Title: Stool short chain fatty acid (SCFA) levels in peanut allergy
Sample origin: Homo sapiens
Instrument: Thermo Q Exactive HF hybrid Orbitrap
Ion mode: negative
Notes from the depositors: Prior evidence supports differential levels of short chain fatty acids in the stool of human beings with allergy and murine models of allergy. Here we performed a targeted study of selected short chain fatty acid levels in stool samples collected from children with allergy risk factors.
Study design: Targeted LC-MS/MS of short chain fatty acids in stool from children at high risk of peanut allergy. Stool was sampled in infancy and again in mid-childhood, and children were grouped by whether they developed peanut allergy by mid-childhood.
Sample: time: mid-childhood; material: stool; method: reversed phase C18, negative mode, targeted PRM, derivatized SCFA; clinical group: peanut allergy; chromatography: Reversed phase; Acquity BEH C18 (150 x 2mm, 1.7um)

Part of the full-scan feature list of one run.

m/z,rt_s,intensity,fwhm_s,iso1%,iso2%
234.9343,263,1.8e4,91,-,-
332.9325,263,1.1e4,14,-,-
222.9835,263,8.9e3,6,-,-
298.9405,263,8.6e3,17,-,-
272.9214,263,1.4e4,44,-,-
258.8570,263,7.0e3,4,-,-
325.8444,263,6.2e3,2,-,-
308.8753,263,9.3e3,12,-,-
369.8615,263,8.6e3,7,-,-
159.0655,263,8.2e3,8,-,-
243.8784,263,7.0e3,2,-,-
304.9177,264,2.1e4,42,-,-
333.8984,264,1.2e4,5,-,-
174.8283,264,9.6e3,5,-,-
181.8385,264,9.7e3,16,-,-
185.0062,264,7.8e3,2,-,-
211.9143,264,7.0e3,5,-,-
241.9136,264,6.7e3,2,-,-
230.9138,264,6.7e3,2,-,-
259.9340,264,6.2e3,4,-,-
276.9919,265,8.5e3,8,-,-
188.9071,265,7.6e3,6,-,-
492.8064,265,7.6e3,3,-,-
234.8560,265,7.4e3,3,-,-
276.9222,265,7.4e3,10,-,-
323.1365,265,7.1e3,3,-,-
156.9245,265,6.2e3,3,-,-
206.9884,265,6.0e3,3,-,-
226.9007,265,2.2e4,64,-,-
172.8673,265,8.4e3,4,-,-
390.8750,265,7.5e3,3,-,-
235.8631,265,3.4e4,3,-,-
285.1711,265,2.1e4,3,-,-
272.8993,265,1.1e4,80,-,-
345.8647,265,1.1e4,27,-,-
310.8875,265,9.9e3,7,-,-
331.1768,265,7.6e3,2,-,-
198.8080,265,7.6e3,3,-,-
176.9516,265,7.4e3,4,-,-
175.9298,265,7.1e3,3,-,-
289.8907,265,6.5e3,7,-,-
156.9150,265,8.9e3,8,-,-
228.8971,265,8.8e3,5,-,-
210.8341,265,8.7e3,30,-,-
172.8707,265,8.3e3,9,-,-
319.8882,265,7.9e3,1,-,-
256.8223,265,6.8e3,4,-,-
161.9251,265,6.8e3,3,-,-
255.9513,265,6.5e3,3,-,-
327.8598,266,8.4e3,14,-,-
267.8077,266,7.4e3,3,-,-
185.0815,266,6.5e3,5,-,-
340.8296,266,6.2e3,2,-,-
191.0188,266,8.0e3,11,-,-
273.0172,266,1.1e4,28,-,-
172.8315,266,1.1e4,25,-,-
372.9044,266,1.1e4,2,-,-
272.9251,266,9.6e3,21,-,-
253.8270,266,8.5e3,7,-,-
190.9210,266,7.7e3,7,-,-
312.0842,266,1.8e4,13,-,-
321.9120,266,1.2e4,75,-,-
375.8441,266,7.5e3,2,-,-
173.9440,266,6.7e3,3,-,-
150.9156,267,6.9e3,5,-,-
177.9404,267,6.8e3,2,-,-
353.8574,267,1.5e4,4,-,-
191.9312,267,1.0e4,8,-,-
257.8467,267,9.2e3,3,-,-
174.9965,267,8.0e3,14,-,-
233.9129,267,8.0e3,3,-,-
268.8688,267,7.8e3,4,-,-
359.8718,267,7.7e3,7,-,-
162.9328,267,7.4e3,3,-,-
207.8897,267,7.4e3,14,-,-
216.8718,267,1.5e4,40,-,-
174.8282,267,1.1e4,6,-,-
198.8945,267,8.4e3,8,-,-
259.9100,267,7.3e3,9,-,-
228.8972,267,7.2e3,5,-,-
351.9011,267,7.1e3,2,-,-
166.9427,268,8.8e3,32,-,-
243.9470,268,8.4e3,18,-,-
211.9143,268,8.0e3,9,-,-
311.8753,268,7.0e3,5,-,-
208.8369,268,2.4e4,55,-,-
382.8388,268,7.4e3,3,-,-
230.9138,268,7.3e3,10,-,-
206.8429,268,1.4e4,48,-,-
320.9041,268,1.1e4,49,-,-
418.8465,268,1.1e4,7,-,-
221.0041,268,8.8e3,13,-,-
181.9314,268,7.7e3,3,-,-
377.8583,268,6.4e3,3,-,-
234.8560,268,5.8e3,2,-,-
332.9326,268,9.7e3,49,-,-
255.0264,268,8.7e3,4,-,-
277.9370,268,7.7e3,9,-,-
214.0485,268,7.2e3,3,-,-
159.8861,268,6.9e3,2,-,-
173.9958,268,6.6e3,3,-,-
310.8876,268,6.4e3,2,-,-
255.9186,268,6.3e3,2,-,-
218.8659,269,1.1e4,37,-,-
266.8511,269,5.8e3,4,-,-
323.9010,269,1.0e4,16,-,-
209.9292,269,9.4e3,19,-,-
324.8826,269,8.8e3,14,-,-
191.9302,269,8.8e3,4,-,-
319.8880,269,8.2e3,33,-,-
247.8849,269,7.3e3,2,-,-
180.9230,269,6.6e3,4,-,-
344.9796,269,6.2e3,2,-,-
197.0565,269,6.9e3,3,-,-
163.8462,269,1.7e4,45,-,-
354.8585,269,1.1e4,48,-,-
253.9038,269,8.5e3,7,-,-
173.9440,269,8.2e3,22,-,-
206.9884,269,6.8e3,5,-,-
264.9348,269,6.2e3,5,-,-
202.9287,270,1.5e4,56,-,-
333.8985,270,8.7e3,3,-,-
248.9189,270,7.0e3,5,-,-
266.9242,270,8.6e3,4,-,-
159.0656,270,7.9e3,5,-,-
197.0428,270,7.3e3,3,-,-
317.0069,270,6.6e3,2,-,-
353.8573,270,1.4e4,5,-,-
243.8784,270,7.3e3,3,-,-
172.8673,270,6.8e3,2,-,-
390.8752,270,6.4e3,3,-,-
200.9329,270,6.4e3,4,-,-
225.0077,271,2.7e4,2,-,-
264.8895,271,9.9e3,41,-,-
228.9636,271,6.8e3,7,-,-
267.9532,271,6.2e3,2,-,-
283.9472,271,2.3e4,68,-,-
207.7832,271,7.0e3,8,-,-
285.0007,271,9.5e3,6,-,-
276.9920,271,8.2e3,4,-,-
290.0237,271,6.6e3,2,-,-
266.0899,272,1.3e4,4,-,-
154.8968,272,8.2e3,3,-,-
191.8674,272,7.2e3,7,-,-
287.0889,272,6.5e3,4,-,-
184.0247,272,6.2e3,3,-,-
229.9011,272,5.9e3,7,-,-
421.8842,272,2.9e4,174,-,-
156.9150,272,6.3e3,1,-,-
369.8617,272,6.1e3,2,-,-
207.8772,272,1.6e4,10,-,-
235.8507,272,1.3e4,34,-,-
197.9399,272,9.3e3,43,-,-
354.8358,272,7.0e3,6,-,-
174.8282,272,6.5e3,2,-,-
198.9222,272,1.2e4,37,-,-
207.9856,272,1.1e4,4,-,-
310.8876,272,6.9e3,6,-,-
492.8065,272,6.4e3,5,-,-
228.9421,272,6.0e3,2,-,-
199.9360,273,9.3e3,19,-,-
175.9412,273,9.1e3,20,-,-
228.9940,273,7.2e3,5,-,-
234.8561,273,6.9e3,4,-,-
276.8798,273,5.9e3,2,-,-
341.9061,273,1.0e4,54,-,-
289.8907,273,6.4e3,3,-,-
235.9922,273,2.8e4,4,-,-
255.8579,273,2.2e4,58,-,-
162.9329,273,7.1e3,2,-,-
333.9299,273,6.5e3,4,-,-
193.8152,274,1.8e4,45,-,-
353.8574,274,1.6e4,5,-,-
216.8688,274,1.5e4,38,-,-
205.7869,274,7.8e3,10,-,-
273.8849,274,7.5e3,8,-,-
241.9138,274,7.2e3,5,-,-
379.8400,274,6.5e3,5,-,-
228.9086,274,6.5e3,3,-,-
329.9377,274,6.3e3,6,-,-
181.9315,274,6.2e3,5,-,-
232.9148,274,2.4e4,4,-,-
254.9900,274,8.1e3,5,-,-
249.0194,274,8.0e3,2,-,-
172.8673,274,7.2e3,4,-,-
255.0264,274,7.2e3,3,-,-
308.8753,274,6.5e3,6,-,-
382.8390,274,5.8e3,3,-,-
177.8650,274,1.1e4,56,-,-
257.8467,274,8.4e3,22,-,-
176.8168,274,7.4e3,8,-,-
228.8971,274,7.2e3,5,-,-
375.8441,274,6.3e3,8,-,-
185.0063,274,6.0e3,6,-,-
168.9891,275,6.8e3,9,-,-
154.0138,275,6.4e3,4,-,-
174.9966,275,7.3e3,8,-,-
293.0615,275,3.2e4,4,-,-
207.9838,275,1.5e4,7,-,-
217.8837,275,1.4e4,69,-,-
